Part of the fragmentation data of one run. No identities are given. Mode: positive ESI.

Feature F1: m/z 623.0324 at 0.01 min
331.9535 -- 9.18
393.9704 -- 18.19
413.9758 -- 10.85
415.9733 -- 8.85
455.9891 -- 12.74
475.9930 -- 21.13
477.9882 -- 33.25
540.0054 -- 87.41
558.0164 -- 26.31
623.0314 -- 100.00

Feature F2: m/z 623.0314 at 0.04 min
351.9570 -- 9.89
393.9702 -- 15.31
413.9752 -- 13.35
455.9885 -- 18.15
475.9931 -- 21.28
477.9901 -- 31.73
540.0065 -- 82.58
541.0114 -- 9.51
558.0154 -- 34.42
623.0314 -- 100.00

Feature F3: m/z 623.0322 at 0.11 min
351.9609 -- 8.81
393.9697 -- 14.16
413.9763 -- 10.44
415.9727 -- 9.99
455.9865 -- 14.19
475.9937 -- 17.15
477.9888 -- 31.43
540.0067 -- 82.00
558.0161 -- 29.25
623.0314 -- 100.00

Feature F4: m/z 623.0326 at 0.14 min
393.9719 -- 17.11
413.9758 -- 12.30
415.9714 -- 14.14
455.9860 -- 18.73
475.9926 -- 17.28
477.9893 -- 37.10
540.0057 -- 87.36
541.0098 -- 10.72
558.0161 -- 34.32
623.0312 -- 100.00

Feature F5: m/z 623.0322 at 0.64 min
393.9692 -- 20.31
413.9775 -- 18.33
415.9726 -- 15.95
455.9880 -- 18.26
475.9917 -- 23.33
477.9914 -- 26.87
540.0060 -- 90.21
541.0095 -- 10.23
558.0151 -- 26.26
623.0311 -- 100.00

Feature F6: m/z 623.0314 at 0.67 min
393.9710 -- 17.25
413.9748 -- 13.53
415.9719 -- 11.80
455.9893 -- 19.71
475.9949 -- 18.61
477.9879 -- 29.63
540.0052 -- 84.40
541.0105 -- 9.39
558.0148 -- 23.69
623.0328 -- 100.00

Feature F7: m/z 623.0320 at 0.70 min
331.9546 -- 11.55
393.9701 -- 18.31
413.9764 -- 16.05
415.9730 -- 13.66
455.9881 -- 17.61
475.9922 -- 20.43
477.9889 -- 33.91
540.0068 -- 87.01
558.0172 -- 26.89
623.0329 -- 100.00

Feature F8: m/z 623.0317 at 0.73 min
351.9588 -- 9.91
393.9693 -- 13.02
415.9760 -- 8.37
455.9877 -- 15.83
475.9927 -- 14.86
477.9897 -- 33.19
540.0055 -- 89.23
541.0074 -- 8.84
558.0145 -- 27.60
623.0325 -- 100.00

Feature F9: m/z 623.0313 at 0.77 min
393.9682 -- 15.61
413.9737 -- 8.64
415.9702 -- 12.52
455.9855 -- 14.83
475.9937 -- 20.37
477.9897 -- 30.34
540.0057 -- 82.05
541.0060 -- 9.96
558.0137 -- 29.03
623.0317 -- 100.00

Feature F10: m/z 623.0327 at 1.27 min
393.9708 -- 17.55
413.9747 -- 9.62
415.9735 -- 9.94
455.9837 -- 16.80
475.9912 -- 17.53
477.9897 -- 32.12
540.0062 -- 89.04
541.0046 -- 9.56
558.0142 -- 29.53
623.0312 -- 100.00

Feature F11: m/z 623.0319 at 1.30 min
331.9537 -- 9.33
393.9713 -- 19.74
413.9768 -- 15.59
415.9731 -- 10.76
455.9865 -- 17.27
475.9920 -- 13.60
477.9892 -- 27.80
540.0063 -- 82.98
558.0168 -- 31.38
623.0305 -- 100.00

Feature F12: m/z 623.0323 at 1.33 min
331.9520 -- 12.58
393.9700 -- 20.48
413.9772 -- 14.81
415.9713 -- 10.89
455.9893 -- 17.04
475.9935 -- 17.93
477.9893 -- 32.27
540.0070 -- 87.05
558.0170 -- 33.01
623.0315 -- 100.00

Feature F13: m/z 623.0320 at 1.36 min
393.9707 -- 15.11
413.9748 -- 9.51
415.9730 -- 9.77
455.9867 -- 15.37
475.9928 -- 13.68
477.9891 -- 26.58
540.0069 -- 71.86
541.0098 -- 9.62
558.0156 -- 30.58
623.0327 -- 100.00

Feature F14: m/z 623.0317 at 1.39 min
331.9517 -- 10.41
393.9701 -- 17.88
413.9796 -- 8.42
415.9743 -- 12.44
455.9867 -- 14.00
475.9915 -- 13.01
477.9883 -- 32.95
540.0046 -- 80.13
558.0176 -- 29.47
623.0318 -- 100.00

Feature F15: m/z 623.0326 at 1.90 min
331.9532 -- 9.94
393.9702 -- 16.70
413.9766 -- 11.48
415.9734 -- 10.53
455.9861 -- 15.69
475.9928 -- 16.79
477.9888 -- 27.24
540.0066 -- 74.72
558.0145 -- 26.68
623.0327 -- 100.00

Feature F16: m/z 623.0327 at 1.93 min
393.9710 -- 17.02
413.9782 -- 10.77
415.9710 -- 9.97
455.9862 -- 16.84
475.9936 -- 20.68
477.9879 -- 33.54
540.0063 -- 78.48
541.0055 -- 10.24
558.0147 -- 31.13
623.0335 -- 100.00

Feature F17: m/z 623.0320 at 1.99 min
331.9529 -- 8.34
393.9694 -- 13.80
413.9757 -- 9.96
415.9716 -- 10.95
455.9879 -- 11.76
475.9935 -- 13.13
477.9879 -- 25.39
540.0066 -- 69.36
558.0166 -- 25.37
623.0323 -- 100.00

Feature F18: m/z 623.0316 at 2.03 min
331.9555 -- 10.16
393.9697 -- 17.96
413.9780 -- 11.38
415.9709 -- 10.46
455.9867 -- 12.46
475.9927 -- 18.67
477.9900 -- 29.25
540.0049 -- 82.82
558.0143 -- 22.31
623.0331 -- 100.00

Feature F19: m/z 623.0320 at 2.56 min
331.9514 -- 8.92
393.9695 -- 16.73
413.9763 -- 10.06
415.9744 -- 10.45
455.9867 -- 15.88
475.9916 -- 16.75
477.9915 -- 28.86
540.0047 -- 83.92
558.0162 -- 24.54
623.0324 -- 100.00

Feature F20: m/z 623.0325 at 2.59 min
331.9547 -- 9.43
393.9679 -- 14.17
413.9735 -- 9.36
415.9741 -- 11.05
455.9875 -- 14.34
475.9920 -- 15.21
477.9899 -- 31.05
540.0058 -- 87.59
558.0151 -- 29.78
623.0323 -- 100.00

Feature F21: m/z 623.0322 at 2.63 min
393.9705 -- 17.06
413.9774 -- 7.92
415.9720 -- 9.15
455.9889 -- 13.04
475.9944 -- 19.54
477.9906 -- 29.59
540.0047 -- 67.71
541.0077 -- 9.25
558.0165 -- 30.15
623.0330 -- 100.00

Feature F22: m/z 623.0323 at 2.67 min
351.9630 -- 8.43
393.9689 -- 11.71
413.9760 -- 9.05
415.9770 -- 8.30
455.9873 -- 13.35
475.9920 -- 20.09
477.9889 -- 25.76
540.0058 -- 70.12
558.0157 -- 26.21
623.0322 -- 100.00

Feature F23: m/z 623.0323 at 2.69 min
393.9723 -- 15.84
413.9773 -- 8.54
415.9720 -- 11.96
455.9894 -- 17.06
475.9922 -- 17.62
477.9886 -- 27.73
540.0058 -- 82.43
541.0112 -- 11.07
558.0138 -- 24.93
623.0326 -- 100.00

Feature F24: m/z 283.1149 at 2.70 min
65.0382 -- 5.66
92.0492 -- 83.89
108.0438 -- 100.00
110.0601 -- 6.62
120.0807 -- 4.57
123.0784 -- 7.26
130.0161 -- 11.32
156.0112 -- 86.08
157.0134 -- 6.22
202.1083 -- 9.97

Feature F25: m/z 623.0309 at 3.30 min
331.9514 -- 8.56
393.9706 -- 14.66
413.9756 -- 13.64
455.9897 -- 11.85
475.9937 -- 18.20
477.9897 -- 38.61
540.0064 -- 87.98
541.0143 -- 9.37
558.0165 -- 31.73
623.0317 -- 100.00

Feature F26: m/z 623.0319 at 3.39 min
393.9696 -- 16.41
413.9789 -- 6.58
415.9741 -- 12.47
455.9842 -- 15.39
475.9934 -- 14.81
477.9891 -- 27.60
540.0051 -- 78.02
541.0093 -- 13.02
558.0167 -- 26.80
623.0325 -- 100.00

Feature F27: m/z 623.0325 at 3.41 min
331.9555 -- 8.77
393.9712 -- 11.78
413.9766 -- 7.98
455.9882 -- 15.06
475.9940 -- 14.95
477.9901 -- 30.16
540.0056 -- 73.56
541.0120 -- 9.29
558.0159 -- 29.00
623.0318 -- 100.00

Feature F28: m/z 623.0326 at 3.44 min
393.9708 -- 14.38
413.9771 -- 9.19
415.9712 -- 8.38
455.9895 -- 16.17
475.9937 -- 14.08
477.9877 -- 27.76
540.0062 -- 81.52
541.0081 -- 9.75
558.0160 -- 27.94
623.0324 -- 100.00

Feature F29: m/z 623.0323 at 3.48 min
331.9524 -- 11.60
393.9716 -- 14.35
415.9722 -- 12.01
455.9869 -- 17.05
475.9951 -- 12.33
477.9898 -- 34.74
540.0076 -- 81.09
541.0055 -- 11.02
558.0197 -- 26.24
623.0323 -- 100.00

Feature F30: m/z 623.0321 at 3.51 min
331.9535 -- 12.47
393.9710 -- 18.44
415.9707 -- 11.79
455.9897 -- 16.88
457.9859 -- 9.20
475.9929 -- 17.27
477.9898 -- 30.28
540.0058 -- 89.61
558.0144 -- 28.82
623.0328 -- 100.00

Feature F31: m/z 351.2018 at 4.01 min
109.1008 -- 13.48
123.0797 -- 6.92
165.0542 -- 100.00
166.0587 -- 6.30
199.9869 -- 6.99
215.0105 -- 79.05
216.0133 -- 7.94
272.0688 -- 12.52
285.0532 -- 35.30
299.0552 -- 6.92

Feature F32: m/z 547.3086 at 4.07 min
97.0640 -- 3.62
123.0407 -- 3.88
123.0793 -- 2.43
227.1232 -- 7.28
245.0602 -- 3.50
343.1730 -- 56.84
344.1780 -- 14.78
345.1761 -- 2.35
413.2463 -- 2.47
547.3091 -- 100.00

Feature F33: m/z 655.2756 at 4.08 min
97.0638 -- 3.87
123.0404 -- 6.54
127.1114 -- 4.88
137.0566 -- 5.30
181.0822 -- 4.43
193.0838 -- 3.68
195.1019 -- 4.17
209.0790 -- 5.69
411.2375 -- 15.37
655.2772 -- 100.00

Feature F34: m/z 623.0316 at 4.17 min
393.9702 -- 13.85
413.9756 -- 11.60
415.9731 -- 14.12
455.9864 -- 13.19
475.9951 -- 12.53
477.9898 -- 32.00
540.0058 -- 80.57
541.0092 -- 10.64
558.0173 -- 26.07
623.0326 -- 100.00

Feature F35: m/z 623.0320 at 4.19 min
331.9532 -- 10.67
393.9692 -- 16.30
413.9747 -- 9.45
455.9897 -- 15.48
475.9929 -- 12.63
477.9888 -- 25.52
540.0060 -- 66.82
541.0074 -- 15.16
558.0180 -- 25.43
623.0317 -- 100.00

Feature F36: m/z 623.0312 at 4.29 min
393.9708 -- 16.16
413.9744 -- 8.40
415.9738 -- 10.27
455.9890 -- 14.00
475.9905 -- 16.39
477.9892 -- 29.75
540.0046 -- 75.52
541.0087 -- 6.93
558.0150 -- 19.93
623.0312 -- 100.00

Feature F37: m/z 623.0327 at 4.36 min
393.9705 -- 13.25
413.9784 -- 8.53
415.9723 -- 14.34
455.9861 -- 14.51
475.9942 -- 14.79
477.9906 -- 29.00
540.0052 -- 83.08
541.0116 -- 8.86
558.0176 -- 27.56
623.0320 -- 100.00

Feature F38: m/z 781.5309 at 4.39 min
109.1008 -- 31.10
127.1109 -- 100.00
128.1142 -- 8.89
133.1004 -- 19.90
151.1110 -- 41.80
169.1213 -- 45.85
187.1326 -- 46.48
205.1422 -- 16.44
373.2581 -- 37.65
413.2524 -- 8.70

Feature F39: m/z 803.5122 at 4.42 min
123.0420 -- 4.87
123.0799 -- 6.09
181.0799 -- 3.58
193.0857 -- 3.34
209.0825 -- 4.09
237.1108 -- 3.60
376.2601 -- 11.48
398.2421 -- 100.00
399.2468 -- 35.91
413.2454 -- 5.09

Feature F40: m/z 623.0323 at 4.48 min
393.9704 -- 17.58
413.9746 -- 10.67
415.9751 -- 9.67
455.9884 -- 13.84
475.9919 -- 15.53
477.9863 -- 27.23
540.0065 -- 77.23
541.0063 -- 9.84
558.0135 -- 24.42
623.0316 -- 100.00

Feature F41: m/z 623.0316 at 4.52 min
351.9601 -- 12.26
393.9711 -- 15.09
413.9787 -- 9.93
415.9697 -- 12.47
455.9880 -- 17.69
475.9929 -- 16.51
477.9891 -- 25.72
540.0042 -- 80.95
558.0182 -- 28.11
623.0333 -- 100.00

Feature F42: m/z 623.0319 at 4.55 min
393.9706 -- 15.99
413.9758 -- 10.31
415.9732 -- 9.52
455.9856 -- 22.32
475.9934 -- 16.76
477.9908 -- 26.95
540.0052 -- 79.38
541.0035 -- 10.26
558.0162 -- 27.09
623.0331 -- 100.00

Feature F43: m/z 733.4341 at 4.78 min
127.1110 -- 1.40
227.1251 -- 3.83
343.1726 -- 13.61
344.1781 -- 2.77
413.2515 -- 17.53
414.2569 -- 3.71
529.2989 -- 16.43
530.3040 -- 3.79
731.4250 -- 1.46
733.4348 -- 100.00

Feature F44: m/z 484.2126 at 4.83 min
123.0387 -- 23.60
123.0786 -- 42.60
161.0969 -- 31.98
181.0845 -- 22.49
205.0851 -- 34.59
217.0525 -- 22.33
218.0499 -- 21.94
237.1105 -- 18.37
361.1083 -- 100.00
362.1084 -- 32.47

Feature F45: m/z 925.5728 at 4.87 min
127.1106 -- 74.46
129.0545 -- 24.60
147.0649 -- 24.87
151.1110 -- 70.80
165.0749 -- 34.64
169.1217 -- 53.96
187.1326 -- 45.73
297.1701 -- 49.49
315.1814 -- 100.00
333.1908 -- 50.39

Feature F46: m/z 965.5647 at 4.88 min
123.0414 -- 14.37
123.0798 -- 11.29
235.1271 -- 8.59
315.1816 -- 8.15
510.2974 -- 14.98
560.3108 -- 7.82
615.3731 -- 10.24
745.4215 -- 14.87
963.5536 -- 57.23
965.5663 -- 100.00

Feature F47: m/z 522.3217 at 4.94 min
282.1863 -- 15.59
300.1955 -- 100.00
301.1998 -- 23.16
362.1751 -- 15.76
406.2018 -- 85.74
407.2052 -- 27.39
424.2122 -- 15.71
504.3099 -- 52.49
505.3136 -- 17.66
522.3221 -- 15.49

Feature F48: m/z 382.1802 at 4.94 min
214.0865 -- 8.34
232.1120 -- 6.48
234.0921 -- 4.42
244.1122 -- 13.93
262.1225 -- 3.18
272.1071 -- 8.81
273.1124 -- 3.36
290.1176 -- 100.00
291.1241 -- 59.81
292.1283 -- 10.42

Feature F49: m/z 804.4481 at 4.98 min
123.0804 -- 16.48
255.1222 -- 14.65
373.1859 -- 25.61
455.2629 -- 26.51
542.2916 -- 24.40
559.3085 -- 28.52
582.3174 -- 19.97
686.3759 -- 17.30
801.4955 -- 14.22
804.4496 -- 100.00

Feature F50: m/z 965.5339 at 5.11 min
199.1065 -- 21.08
320.1605 -- 100.00
346.1779 -- 64.65
360.1895 -- 53.32
445.2450 -- 99.12
446.2483 -- 30.52
502.2661 -- 26.78
542.2984 -- 44.85
624.3762 -- 46.39
841.4711 -- 25.00

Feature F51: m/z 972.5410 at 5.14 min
320.1611 -- 100.00
321.1636 -- 20.31
346.1762 -- 61.96
360.1921 -- 46.09
445.2445 -- 91.41
502.2645 -- 26.17
542.2990 -- 34.64
599.3781 -- 34.03
638.3868 -- 43.65
841.4882 -- 20.25

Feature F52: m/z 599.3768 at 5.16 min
123.0414 -- 11.41
209.1152 -- 10.33
227.1254 -- 16.43
237.1091 -- 7.44
395.2410 -- 47.61
396.2392 -- 9.64
413.2517 -- 42.50
414.2535 -- 7.25
597.3444 -- 6.11
599.3777 -- 100.00

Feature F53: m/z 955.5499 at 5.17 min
169.1224 -- 40.38
187.1336 -- 52.73
297.1695 -- 50.20
300.1921 -- 89.50
315.1790 -- 92.09
333.1894 -- 54.39
346.1778 -- 87.21
360.1895 -- 43.55
445.2465 -- 100.00
542.2949 -- 56.64

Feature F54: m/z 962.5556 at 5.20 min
199.1063 -- 21.31
300.1918 -- 71.53
334.1752 -- 28.54
346.1763 -- 86.62
360.1911 -- 41.06
445.2435 -- 100.00
446.2462 -- 31.15
542.2969 -- 35.35
638.3890 -- 26.44
841.4814 -- 26.15

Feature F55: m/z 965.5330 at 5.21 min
300.1920 -- 49.61
334.1744 -- 33.91
346.1761 -- 93.51
360.1897 -- 33.47
445.2442 -- 100.00
446.2460 -- 23.67
528.2806 -- 22.16
542.2996 -- 30.37
638.3876 -- 21.88
841.4830 -- 22.01

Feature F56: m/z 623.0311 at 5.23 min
393.9713 -- 12.17
413.9791 -- 12.88
415.9739 -- 9.93
455.9872 -- 16.08
475.9943 -- 13.93
477.9919 -- 32.27
540.0067 -- 89.85
541.0065 -- 9.87
558.0171 -- 31.55
623.0322 -- 100.00

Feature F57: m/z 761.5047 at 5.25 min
107.0849 -- 16.80
109.1004 -- 49.85
123.1161 -- 21.19
127.1111 -- 91.75
133.1010 -- 29.49
151.1111 -- 54.83
167.1065 -- 20.37
169.1221 -- 100.00
185.1171 -- 15.67
187.1327 -- 36.52

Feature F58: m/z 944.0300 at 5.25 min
199.1078 -- 11.91
263.1386 -- 100.00
264.1418 -- 12.77
346.1778 -- 46.90
360.1923 -- 17.85
445.2443 -- 69.38
446.2497 -- 19.95
638.3870 -- 37.84
639.3918 -- 12.43
841.4822 -- 11.49

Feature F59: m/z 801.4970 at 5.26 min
123.0397 -- 11.27
195.1000 -- 9.41
197.0805 -- 8.18
255.1187 -- 10.53
395.2416 -- 8.81
429.2443 -- 15.67
581.3649 -- 16.49
615.3752 -- 8.86
799.4844 -- 19.73
801.4950 -- 100.00

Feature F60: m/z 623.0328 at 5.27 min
244.1121 -- 18.97
271.1493 -- 27.78
377.2282 -- 16.92
455.9835 -- 17.33
457.2757 -- 22.60
475.9937 -- 23.33
477.9931 -- 33.75
540.0045 -- 88.68
558.0152 -- 25.48
623.0325 -- 100.00

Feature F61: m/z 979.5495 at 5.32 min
334.1765 -- 100.00
335.1791 -- 20.37
346.1763 -- 51.32
360.1923 -- 45.53
445.2446 -- 83.54
446.2480 -- 20.81
516.2823 -- 26.22
542.2977 -- 37.16
638.3881 -- 37.16
841.4822 -- 20.12

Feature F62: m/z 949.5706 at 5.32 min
137.0570 -- 10.95
195.0992 -- 8.61
263.1401 -- 8.72
277.1547 -- 16.22
346.1759 -- 9.08
445.2455 -- 14.72
559.3134 -- 11.65
599.3740 -- 9.27
947.5596 -- 25.10
949.5688 -- 100.00

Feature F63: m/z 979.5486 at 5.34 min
334.1762 -- 100.00
346.1759 -- 57.86
360.1918 -- 48.34
445.2458 -- 80.42
446.2471 -- 21.30
516.2824 -- 21.33
542.2998 -- 28.66
638.3880 -- 35.82
639.3852 -- 16.27
841.4855 -- 17.77

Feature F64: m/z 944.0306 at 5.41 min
199.1075 -- 10.79
277.1550 -- 100.00
278.1567 -- 15.34
346.1755 -- 38.96
360.1919 -- 20.46
445.2447 -- 52.64
446.2470 -- 13.37
539.3190 -- 10.03
542.2960 -- 13.43
624.3730 -- 31.25

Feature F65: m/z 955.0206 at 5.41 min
199.1062 -- 20.01
277.1559 -- 75.10
278.1607 -- 16.83
346.1770 -- 41.82
445.2463 -- 99.95
446.2488 -- 18.15
756.4259 -- 21.33
840.4242 -- 100.00
841.4323 -- 48.54
842.4786 -- 18.21

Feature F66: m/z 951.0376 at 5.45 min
277.1547 -- 100.00
278.1568 -- 15.91
346.1760 -- 38.31
360.1917 -- 18.51
445.2444 -- 64.99
446.2489 -- 13.64
542.2984 -- 13.84
581.3647 -- 17.86
638.3867 -- 30.57
841.4834 -- 12.94

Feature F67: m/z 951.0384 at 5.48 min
199.1087 -- 28.76
277.1547 -- 77.10
294.1773 -- 14.72
346.1776 -- 64.36
360.1940 -- 23.33
445.2429 -- 100.00
446.2466 -- 19.75
638.3878 -- 26.07
639.3894 -- 13.68
841.4956 -- 15.42

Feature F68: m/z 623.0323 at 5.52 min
393.9723 -- 14.81
413.9763 -- 7.71
415.9715 -- 8.13
455.9861 -- 13.90
475.9891 -- 12.28
477.9872 -- 27.00
540.0043 -- 69.83
541.0111 -- 9.92
558.0168 -- 20.22
623.0309 -- 100.00

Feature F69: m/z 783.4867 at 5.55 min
123.0411 -- 20.06
184.0724 -- 100.00
197.0818 -- 12.51
283.1142 -- 12.02
395.2420 -- 18.81
413.2569 -- 14.72
423.1985 -- 12.13
781.4724 -- 24.21
781.5272 -- 12.45
783.4835 -- 83.94

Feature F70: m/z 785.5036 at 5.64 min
123.0409 -- 26.37
137.0569 -- 12.71
139.0751 -- 12.34
184.0737 -- 82.57
237.1102 -- 20.09
395.2425 -- 21.97
413.2502 -- 18.53
581.3682 -- 18.95
783.4828 -- 18.58
785.5057 -- 100.00

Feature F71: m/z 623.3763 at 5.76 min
393.9700 -- 22.12
413.9732 -- 15.25
415.9724 -- 18.16
455.9872 -- 21.69
475.9926 -- 26.40
477.9884 -- 28.78
540.0060 -- 100.00
558.0178 -- 35.19
620.4383 -- 30.90
623.3765 -- 31.93

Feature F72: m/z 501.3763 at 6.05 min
113.0592 -- 4.35
123.0405 -- 7.37
123.0801 -- 8.95
137.0571 -- 6.22
179.0681 -- 4.60
181.0815 -- 6.16
195.1001 -- 6.14
197.0783 -- 4.19
251.1280 -- 4.05
501.3768 -- 100.00

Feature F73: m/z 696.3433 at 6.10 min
337.0252 -- 10.03
393.0848 -- 18.57
525.1803 -- 20.98
526.1825 -- 6.48
581.2440 -- 100.00
582.2439 -- 38.65
637.3058 -- 72.36
638.3082 -- 27.98
659.2872 -- 60.30
660.2902 -- 9.57

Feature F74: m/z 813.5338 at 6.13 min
395.2411 -- 5.98
413.2497 -- 14.17
414.2508 -- 3.36
423.2731 -- 10.58
424.2751 -- 3.69
599.3751 -- 13.46
600.3796 -- 5.67
609.3966 -- 12.32
610.4016 -- 3.72
813.5324 -- 100.00

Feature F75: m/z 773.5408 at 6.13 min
109.1005 -- 45.43
123.1160 -- 24.34
127.1110 -- 67.14
133.1007 -- 50.15
151.1116 -- 100.00
169.1211 -- 23.71
187.1313 -- 15.78
197.1531 -- 72.12
198.1560 -- 12.49
215.1641 -- 58.50

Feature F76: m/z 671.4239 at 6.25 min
137.0573 -- 3.38
181.0831 -- 3.73
209.0806 -- 3.94
329.1572 -- 3.94
360.2149 -- 40.97
361.2194 -- 9.08
407.2404 -- 44.43
408.2438 -- 9.85
615.3674 -- 5.39
671.4251 -- 100.00

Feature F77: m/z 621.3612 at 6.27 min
393.9644 -- 2.83
455.9854 -- 2.60
475.9973 -- 3.59
477.9877 -- 4.87
519.2952 -- 3.30
521.3069 -- 5.04
540.0060 -- 17.93
558.0187 -- 6.55
619.4440 -- 4.72
621.3604 -- 100.00

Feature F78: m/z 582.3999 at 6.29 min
169.0493 -- 23.97
204.1377 -- 28.34
230.1171 -- 85.30
232.1329 -- 100.00
248.1283 -- 23.74
276.1228 -- 88.38
277.1257 -- 16.83
294.1339 -- 33.94
304.1180 -- 40.80
322.1286 -- 63.13

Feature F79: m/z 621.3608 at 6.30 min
123.0794 -- 13.32
393.9733 -- 16.19
415.9709 -- 12.65
455.9856 -- 19.98
475.9932 -- 21.01
477.9871 -- 26.76
540.0049 -- 100.00
558.0169 -- 29.47
619.4404 -- 16.56
621.3594 -- 46.44

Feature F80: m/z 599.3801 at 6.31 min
230.1185 -- 88.28
232.1335 -- 97.31
276.1234 -- 85.40
294.1333 -- 28.00
302.1024 -- 53.76
304.1163 -- 29.35
322.1282 -- 100.00
329.1577 -- 25.27
546.3031 -- 59.96
548.3163 -- 36.04

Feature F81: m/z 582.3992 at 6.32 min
179.0338 -- 21.78
230.1175 -- 100.00
231.1211 -- 12.29
232.1309 -- 12.55
274.1068 -- 14.93
276.1231 -- 53.08
302.1014 -- 25.88
320.1130 -- 13.01
322.1293 -- 10.36
332.1855 -- 11.02

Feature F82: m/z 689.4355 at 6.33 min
123.0408 -- 5.43
137.0556 -- 3.67
195.1000 -- 3.81
197.0770 -- 3.63
223.0929 -- 3.78
253.1038 -- 3.72
255.1232 -- 3.46
329.1582 -- 6.25
633.3737 -- 5.09
689.4354 -- 100.00

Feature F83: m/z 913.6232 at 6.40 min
123.0405 -- 12.01
137.0573 -- 14.53
169.1206 -- 23.27
195.0988 -- 14.45
197.0783 -- 12.62
399.1962 -- 40.41
403.1914 -- 27.83
535.3241 -- 100.00
536.3246 -- 30.88
618.3989 -- 15.48

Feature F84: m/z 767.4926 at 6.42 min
123.0397 -- 11.80
123.0804 -- 12.18
193.0824 -- 7.46
197.0793 -- 8.31
209.0778 -- 10.27
255.1206 -- 9.42
329.1597 -- 8.15
395.2406 -- 29.10
581.3661 -- 12.31
767.4929 -- 100.00

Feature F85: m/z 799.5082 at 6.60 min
151.0731 -- 5.00
184.0713 -- 8.53
279.1579 -- 5.65
407.2407 -- 47.51
408.2437 -- 13.31
488.2990 -- 33.18
489.3007 -- 11.04
663.4086 -- 11.69
664.4162 -- 4.41
799.5084 -- 100.00

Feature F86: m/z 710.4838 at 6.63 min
284.1279 -- 78.76
286.1435 -- 43.90
302.1381 -- 72.46
330.1339 -- 100.00
348.1437 -- 64.89
358.1280 -- 25.76
376.1393 -- 98.88
386.1964 -- 47.36
394.1503 -- 30.44
404.2076 -- 29.76

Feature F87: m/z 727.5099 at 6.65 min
123.0407 -- 28.78
284.1284 -- 34.13
302.1373 -- 30.69
330.1348 -- 40.41
348.1422 -- 33.23
376.1376 -- 46.63
386.1947 -- 36.50
674.3893 -- 100.00
675.3905 -- 31.96
676.4053 -- 54.35

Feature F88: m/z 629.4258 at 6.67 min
123.0406 -- 27.34
161.0592 -- 24.15
175.0751 -- 29.17
203.0706 -- 64.75
221.0814 -- 25.73
249.0771 -- 19.78
249.1478 -- 19.31
277.1432 -- 100.00
305.1386 -- 34.67
379.2124 -- 24.99

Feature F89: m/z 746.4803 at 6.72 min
123.0407 -- 1.67
255.1187 -- 2.34
329.1570 -- 1.55
688.4025 -- 4.59
689.4082 -- 1.93
690.4164 -- 4.56
691.4193 -- 1.71
744.4658 -- 77.29
746.4809 -- 100.00

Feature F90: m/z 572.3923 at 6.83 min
123.0406 -- 86.53
181.0835 -- 100.00
195.0993 -- 51.19
197.0787 -- 74.89
209.0782 -- 38.89
237.1101 -- 50.52
255.1191 -- 55.17
313.1611 -- 48.01
329.1588 -- 61.79
572.3951 -- 76.97

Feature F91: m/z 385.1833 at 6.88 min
121.0630 -- 26.37
123.0412 -- 55.76
137.0580 -- 28.93
179.1051 -- 20.17
181.0818 -- 22.28
183.0638 -- 54.93
195.0993 -- 19.59
197.0793 -- 27.98
253.1036 -- 17.92
255.1189 -- 100.00

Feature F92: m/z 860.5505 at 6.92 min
197.0760 -- 0.55
804.4885 -- 2.44
805.4882 -- 1.07
858.5336 -- 7.81
860.5505 -- 100.00

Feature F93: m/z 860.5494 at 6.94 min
804.4850 -- 2.96
805.4896 -- 1.22
858.5331 -- 10.60
860.5490 -- 100.00

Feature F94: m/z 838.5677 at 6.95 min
338.1392 -- 25.05
356.1484 -- 38.96
384.1439 -- 51.95
402.1547 -- 100.00
403.1578 -- 20.72
420.1654 -- 36.50
430.1481 -- 23.95
448.1604 -- 45.58
458.2169 -- 48.22
514.2808 -- 34.08

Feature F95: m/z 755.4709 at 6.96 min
123.0402 -- 10.03
137.0557 -- 9.32
184.0722 -- 71.04
209.0766 -- 8.37
267.1184 -- 7.01
301.0715 -- 9.12
319.0803 -- 9.36
377.1569 -- 7.46
753.4523 -- 8.50
755.4708 -- 100.00

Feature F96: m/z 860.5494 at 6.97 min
123.0406 -- 1.67
209.0773 -- 1.16
802.4639 -- 2.07
804.4877 -- 3.95
805.4896 -- 1.48
858.5334 -- 57.67
860.5490 -- 100.00

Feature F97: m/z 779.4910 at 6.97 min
123.0419 -- 1.28
137.0560 -- 1.15
181.0803 -- 1.07
184.0732 -- 2.26
255.1203 -- 1.14
397.1853 -- 1.17
721.4137 -- 1.67
723.4272 -- 3.55
777.4750 -- 26.37
779.4909 -- 100.00

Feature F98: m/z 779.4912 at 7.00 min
123.0405 -- 1.86
184.0724 -- 4.43
255.1209 -- 2.37
721.4118 -- 3.88
722.4164 -- 1.65
723.4282 -- 5.07
724.4297 -- 2.36
777.4765 -- 81.98
779.4904 -- 100.00

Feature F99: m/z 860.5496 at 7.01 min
123.0419 -- 5.83
179.0679 -- 2.65
181.0863 -- 2.85
197.0759 -- 2.70
237.1107 -- 2.72
415.1787 -- 4.20
471.2337 -- 4.33
527.3040 -- 3.80
858.5344 -- 10.77
860.5492 -- 100.00

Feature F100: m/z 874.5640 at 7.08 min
123.0396 -- 4.01
137.0560 -- 3.58
181.0836 -- 4.14
209.0780 -- 5.50
255.1197 -- 3.70
295.1512 -- 4.32
325.1612 -- 3.67
816.4919 -- 4.68
872.5494 -- 99.46
874.5642 -- 100.00

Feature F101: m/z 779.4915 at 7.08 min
123.0418 -- 16.69
184.0736 -- 24.85
195.0981 -- 8.89
209.0789 -- 10.54
237.1096 -- 8.59
255.1231 -- 13.09
311.1415 -- 10.21
776.5241 -- 21.42
777.4780 -- 27.64
779.4931 -- 100.00

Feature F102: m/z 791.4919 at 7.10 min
661.3569 -- 0.60
735.4284 -- 4.45
736.4330 -- 2.15
791.4918 -- 100.00

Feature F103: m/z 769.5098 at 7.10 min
287.0911 -- 27.81
315.0858 -- 56.54
333.0969 -- 100.00
343.1543 -- 23.51
351.1073 -- 55.32
371.1482 -- 27.59
379.1027 -- 54.49
389.1599 -- 70.36
435.1657 -- 25.10
445.2203 -- 50.93

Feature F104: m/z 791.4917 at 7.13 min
123.0407 -- 0.95
195.0998 -- 0.74
237.1120 -- 0.54
255.1180 -- 0.76
735.4310 -- 4.18
736.4286 -- 2.03
737.4354 -- 0.66
788.5293 -- 1.28
789.5364 -- 0.68
791.4914 -- 100.00

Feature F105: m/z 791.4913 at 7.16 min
123.0412 -- 0.75
661.3548 -- 1.32
679.3661 -- 0.58
735.4299 -- 4.27
736.4330 -- 1.83
791.4916 -- 100.00

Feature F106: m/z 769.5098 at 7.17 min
269.0805 -- 100.00
287.0890 -- 21.56
315.1592 -- 21.94
343.1546 -- 45.46
371.1483 -- 24.51
417.2268 -- 50.34
445.2220 -- 29.47
491.3009 -- 21.35
519.2965 -- 21.77
767.4722 -- 20.97

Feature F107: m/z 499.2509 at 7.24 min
123.0410 -- 100.00
137.0576 -- 40.09
179.0670 -- 27.78
181.0832 -- 31.45
183.0629 -- 27.47
195.0979 -- 31.49
197.0790 -- 31.81
237.1096 -- 42.16
255.1206 -- 58.25
267.1215 -- 30.93

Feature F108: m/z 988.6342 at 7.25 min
123.0403 -- 0.64
137.0562 -- 0.54
932.5766 -- 1.82
933.5696 -- 0.80
986.6182 -- 11.21
988.6335 -- 100.00

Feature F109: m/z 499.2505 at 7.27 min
122.0944 -- 38.87
123.0410 -- 100.00
137.0573 -- 42.99
179.0674 -- 37.18
181.0833 -- 73.29
195.0994 -- 37.28
237.1103 -- 74.17
255.1192 -- 45.04
267.1208 -- 40.92
295.1544 -- 34.18

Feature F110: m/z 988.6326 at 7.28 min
123.0411 -- 0.97
137.0574 -- 0.85
197.0777 -- 0.77
223.0949 -- 0.57
237.1088 -- 0.88
557.2932 -- 0.57
930.5624 -- 0.63
932.5641 -- 1.89
986.6166 -- 27.73
988.6323 -- 100.00

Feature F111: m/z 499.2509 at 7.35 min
123.0402 -- 100.00
137.0570 -- 77.29
179.0676 -- 43.75
181.0812 -- 80.96
195.0991 -- 40.38
197.0771 -- 63.53
237.1096 -- 72.95
251.1260 -- 52.88
255.1212 -- 68.46
295.1490 -- 44.68

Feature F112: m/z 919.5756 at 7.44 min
123.0402 -- 1.02
181.0848 -- 0.63
195.0989 -- 0.62
197.0779 -- 0.58
237.1105 -- 0.68
255.1222 -- 0.55
863.5171 -- 2.91
864.5161 -- 1.30
916.6150 -- 0.70
919.5760 -- 100.00

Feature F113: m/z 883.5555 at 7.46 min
123.0410 -- 6.88
181.0827 -- 5.08
195.0981 -- 2.84
253.1029 -- 3.57
255.1195 -- 5.04
265.1038 -- 2.86
267.1197 -- 3.47
329.1576 -- 3.11
455.2225 -- 2.65
883.5562 -- 100.00

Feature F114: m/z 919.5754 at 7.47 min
123.0404 -- 0.58
237.1069 -- 0.50
863.5097 -- 2.20
864.5189 -- 0.92
865.5102 -- 0.50
916.6036 -- 0.63
919.5756 -- 100.00

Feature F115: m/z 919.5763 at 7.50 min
123.0415 -- 1.05
181.0838 -- 1.04
197.0780 -- 0.71
209.0776 -- 0.86
441.2089 -- 0.69
863.5146 -- 3.67
864.5070 -- 1.36
916.6231 -- 0.79
917.6210 -- 1.04
919.5759 -- 100.00

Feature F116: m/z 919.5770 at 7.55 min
123.0402 -- 4.71
137.0578 -- 3.98
195.0971 -- 2.65
197.0747 -- 3.79
209.0773 -- 3.42
211.0932 -- 3.22
267.1206 -- 3.02
916.6136 -- 4.47
917.6102 -- 4.18
919.5782 -- 100.00

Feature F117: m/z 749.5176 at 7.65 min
123.0404 -- 4.47
197.0787 -- 4.93
209.0788 -- 4.27
251.0894 -- 7.78
255.1215 -- 5.98
385.1816 -- 3.89
387.1974 -- 4.31
693.4515 -- 4.89
747.5038 -- 25.37
749.5177 -- 100.00

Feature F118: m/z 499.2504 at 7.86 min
122.0955 -- 35.45
123.0398 -- 100.00
137.0571 -- 42.19
179.1040 -- 29.88
181.0824 -- 55.42
193.0844 -- 29.76
195.0973 -- 29.64
237.1107 -- 56.30
255.1211 -- 57.23
497.2749 -- 28.71

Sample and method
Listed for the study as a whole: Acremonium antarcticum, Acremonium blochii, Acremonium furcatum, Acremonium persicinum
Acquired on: impact HD
Preparation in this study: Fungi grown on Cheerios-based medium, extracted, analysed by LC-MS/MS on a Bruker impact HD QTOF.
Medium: Cheerios-based medium
Method: LC-MS/MS, Bruker impact HD
Dataset: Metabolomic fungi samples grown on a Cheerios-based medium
